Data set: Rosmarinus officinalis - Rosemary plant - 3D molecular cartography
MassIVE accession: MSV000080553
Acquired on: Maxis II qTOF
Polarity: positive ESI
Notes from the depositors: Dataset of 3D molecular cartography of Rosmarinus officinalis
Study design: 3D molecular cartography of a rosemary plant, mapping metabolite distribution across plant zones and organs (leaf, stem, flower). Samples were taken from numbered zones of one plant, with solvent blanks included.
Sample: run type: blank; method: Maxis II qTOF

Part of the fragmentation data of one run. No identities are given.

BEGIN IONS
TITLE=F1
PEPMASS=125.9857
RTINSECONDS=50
84.9586 999
102.9694 226
END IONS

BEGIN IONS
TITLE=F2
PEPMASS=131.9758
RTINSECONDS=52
88.0204 312
97.9900 205
109.0312 259
113.9655 999
END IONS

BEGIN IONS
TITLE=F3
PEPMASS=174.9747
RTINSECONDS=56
88.1191 108
133.8688 53
133.9263 145
151.9425 408
156.9639 414
174.9733 999
END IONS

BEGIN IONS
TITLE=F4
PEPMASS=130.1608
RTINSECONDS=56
88.9552 295
106.9199 190
107.0104 52
130.1638 999
END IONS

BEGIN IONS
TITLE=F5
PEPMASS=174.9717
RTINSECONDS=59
92.8978 98
115.9672 124
133.9329 63
151.9443 349
169.9861 94
174.9712 999
END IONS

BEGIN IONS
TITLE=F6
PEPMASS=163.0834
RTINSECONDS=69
104.0045 85
105.0288 103
136.0722 227
144.9954 78
158.0225 128
163.0828 999
END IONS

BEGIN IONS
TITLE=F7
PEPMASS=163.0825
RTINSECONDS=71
118.9620 146
136.0695 184
139.9791 42
149.0619 263
155.9825 121
163.0831 999
END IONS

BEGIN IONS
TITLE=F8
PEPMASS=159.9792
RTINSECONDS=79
72.9350 394
97.9702 195
99.1147 191
113.9671 520
130.9681 199
131.9733 252
136.9547 183
141.9581 999
142.0023 179
END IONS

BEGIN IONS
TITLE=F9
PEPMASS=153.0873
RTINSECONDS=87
71.0577 166
129.9781 172
153.0859 999
END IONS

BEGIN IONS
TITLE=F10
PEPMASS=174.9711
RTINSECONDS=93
92.8997 145
133.9307 661
141.9618 162
151.9397 210
152.9362 202
174.9711 999
END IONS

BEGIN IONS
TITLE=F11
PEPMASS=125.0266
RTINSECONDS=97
84.9606 286
109.0228 281
125.0237 999
END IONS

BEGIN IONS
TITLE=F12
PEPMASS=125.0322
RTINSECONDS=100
97.0690 161
125.0291 999
END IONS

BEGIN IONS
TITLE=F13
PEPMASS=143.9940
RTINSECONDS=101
84.9598 536
102.9692 241
115.0699 304
116.9348 188
143.9959 999
END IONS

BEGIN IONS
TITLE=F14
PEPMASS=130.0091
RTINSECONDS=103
84.8981 804
96.5153 694
97.5336 999
END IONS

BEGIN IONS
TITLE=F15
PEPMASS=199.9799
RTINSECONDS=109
126.9296 202
135.9422 190
175.0387 178
176.9751 999
177.0829 230
END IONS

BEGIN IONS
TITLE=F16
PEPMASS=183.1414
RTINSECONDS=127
72.9367 48
87.9493 98
90.9481 92
97.9667 425
98.9900 104
113.9637 96
134.1172 48
141.9577 925
156.1316 84
157.9827 76
159.9698 999
177.9755 155
END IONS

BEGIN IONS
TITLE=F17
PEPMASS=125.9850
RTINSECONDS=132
84.9613 999
85.0413 48
102.9713 33
END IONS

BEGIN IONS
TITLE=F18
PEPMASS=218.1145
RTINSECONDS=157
110.1068 115
130.9657 137
148.1121 125
153.1699 113
182.8861 28
193.9779 130
194.9815 104
210.9866 144
218.1155 999
END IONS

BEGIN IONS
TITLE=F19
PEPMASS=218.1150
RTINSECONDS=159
131.0978 48
194.9436 140
218.1118 999
END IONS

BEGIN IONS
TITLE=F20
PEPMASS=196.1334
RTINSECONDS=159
109.0663 541
113.9383 205
113.9637 201
137.1036 192
151.1152 179
154.1251 999
161.0661 70
188.9197 249
END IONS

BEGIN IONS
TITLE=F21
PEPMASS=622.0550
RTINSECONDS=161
186.0129 358
247.9273 388
267.9519 164
272.9210 999
374.0150 492
391.9920 790
413.9791 447
477.9779 388
558.0114 373
END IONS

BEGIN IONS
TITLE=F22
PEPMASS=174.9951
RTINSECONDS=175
92.8979 159
115.9588 227
133.9288 999
151.9325 187
END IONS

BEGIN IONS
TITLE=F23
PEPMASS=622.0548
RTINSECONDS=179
245.9401 471
249.9280 443
252.9258 452
269.9336 424
270.9733 377
331.9657 254
351.9808 301
365.9805 367
393.9777 584
413.9785 575
417.6512 113
455.9834 999
478.0076 349
END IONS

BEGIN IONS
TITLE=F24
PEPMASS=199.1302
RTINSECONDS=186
111.1146 85
174.9729 101
175.9736 92
176.0184 78
184.0737 74
199.1303 999
END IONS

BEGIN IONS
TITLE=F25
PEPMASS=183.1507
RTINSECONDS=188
72.0814 357
156.1393 999
157.1423 10
183.1500 772
END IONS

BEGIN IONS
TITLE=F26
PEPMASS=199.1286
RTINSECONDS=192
167.1060 60
175.9682 113
176.0552 138
199.1289 999
END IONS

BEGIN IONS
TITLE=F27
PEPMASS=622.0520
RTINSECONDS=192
393.9735 863
476.0009 999
478.0160 605
END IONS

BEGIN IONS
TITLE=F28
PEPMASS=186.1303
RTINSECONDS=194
89.0414 113
123.9438 94
127.0908 55
145.0985 108
162.9713 121
163.1140 999
181.1214 170
END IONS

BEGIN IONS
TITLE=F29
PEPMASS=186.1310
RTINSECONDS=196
75.0279 241
83.0836 151
127.0931 178
145.1012 265
145.9523 137
147.0856 168
151.1102 121
163.0069 201
163.1128 999
163.1530 271
173.0925 90
183.9631 148
END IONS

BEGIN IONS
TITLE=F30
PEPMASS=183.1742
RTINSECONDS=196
72.0809 793
97.9724 84
105.1451 29
131.9732 31
132.1743 46
136.9778 13
141.9591 138
155.9727 21
156.1381 999
159.9729 74
177.9782 33
END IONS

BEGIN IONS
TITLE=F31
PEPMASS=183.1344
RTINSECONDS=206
72.0809 682
72.9351 51
97.9662 61
100.0750 53
107.9482 49
113.9619 152
117.9583 56
130.9659 73
137.9570 19
138.1391 61
141.9566 200
143.0870 45
148.0542 75
156.1399 999
159.0491 13
159.9675 669
160.0712 70
160.9754 60
169.0108 88
END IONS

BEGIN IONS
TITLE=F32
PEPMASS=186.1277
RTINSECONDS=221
117.0726 73
127.0930 255
145.1040 245
163.1141 999
181.1279 524
186.1300 378
END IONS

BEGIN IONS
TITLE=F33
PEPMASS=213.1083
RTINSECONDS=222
151.5531 353
213.1088 999
END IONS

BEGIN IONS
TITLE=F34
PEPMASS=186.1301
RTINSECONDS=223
79.0230 96
80.9574 129
117.0725 116
121.0681 103
127.1005 170
145.1055 251
162.8522 114
162.9791 96
163.0045 79
163.1154 999
164.1181 83
181.0172 74
181.1255 420
181.1459 190
186.1303 254
END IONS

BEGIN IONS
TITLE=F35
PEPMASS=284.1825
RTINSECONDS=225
75.0467 28
81.0180 219
94.0247 90
108.0448 116
109.0537 43
124.0367 43
128.0630 22
150.0830 45
164.1101 44
167.0468 54
178.1185 72
192.0940 39
192.1408 25
206.9631 15
221.1738 200
236.1666 241
239.1042 64
253.1658 45
254.1663 38
262.7665 59
266.1693 75
284.1832 999
END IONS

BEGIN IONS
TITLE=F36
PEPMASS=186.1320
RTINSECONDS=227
103.8950 74
124.0854 114
127.0926 397
145.1041 652
163.0245 70
163.1161 999
181.1239 87
186.1346 323
END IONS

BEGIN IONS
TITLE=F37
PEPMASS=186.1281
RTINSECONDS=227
75.0294 110
89.0431 126
91.9668 54
108.8772 152
115.9649 130
117.0743 96
145.1118 210
163.1149 999
181.1275 560
182.1230 120
186.1291 564
END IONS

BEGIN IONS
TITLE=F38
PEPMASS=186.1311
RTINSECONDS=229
74.0598 42
75.0244 55
77.0037 73
93.0377 53
97.0512 49
99.0640 121
116.9669 42
127.0997 60
145.1018 110
163.1143 999
163.1997 23
175.0384 55
180.9607 44
181.1227 180
181.9703 31
182.1286 29
186.1284 341
END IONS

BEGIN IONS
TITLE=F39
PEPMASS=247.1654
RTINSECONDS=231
97.0298 200
124.0841 999
186.9139 104
187.0390 168
187.2348 95
247.1669 236
END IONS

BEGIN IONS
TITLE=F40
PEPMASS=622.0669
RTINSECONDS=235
268.9289 585
288.9329 585
289.9848 999
369.9697 547
455.9796 377
477.9950 924
539.9899 434
END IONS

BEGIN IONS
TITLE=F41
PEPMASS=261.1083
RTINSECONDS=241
202.1099 96
214.9113 109
261.1069 999
END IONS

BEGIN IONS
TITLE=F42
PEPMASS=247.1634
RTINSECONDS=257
124.0894 999
150.9689 52
163.0886 180
END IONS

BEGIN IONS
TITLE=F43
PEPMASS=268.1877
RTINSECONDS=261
250.1768 91
268.1884 999
END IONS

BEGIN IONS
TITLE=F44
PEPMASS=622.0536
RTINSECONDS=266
243.9395 375
289.9337 999
329.9585 141
372.9886 500
477.9858 640
581.0331 593
END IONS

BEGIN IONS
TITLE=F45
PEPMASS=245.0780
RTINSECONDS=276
121.9864 118
227.1883 126
245.0784 999
END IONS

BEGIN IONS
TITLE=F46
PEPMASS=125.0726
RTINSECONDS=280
88.9343 999
97.0276 979
END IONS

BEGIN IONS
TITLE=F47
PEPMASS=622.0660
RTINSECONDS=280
226.9061 666
270.9006 548
311.9489 999
331.9576 372
478.0020 666
540.0480 979
END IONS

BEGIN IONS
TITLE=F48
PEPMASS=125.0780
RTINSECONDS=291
97.0316 109
125.0803 999
END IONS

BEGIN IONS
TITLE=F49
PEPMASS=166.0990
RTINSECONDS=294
124.0903 370
124.1739 47
129.6855 215
166.0971 999
END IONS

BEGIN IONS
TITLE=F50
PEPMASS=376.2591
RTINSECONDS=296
275.1779 81
293.1819 31
302.1863 238
376.2614 999
END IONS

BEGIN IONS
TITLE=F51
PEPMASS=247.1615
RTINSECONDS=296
124.0873 999
126.1356 71
137.0731 85
165.1210 171
177.0192 102
END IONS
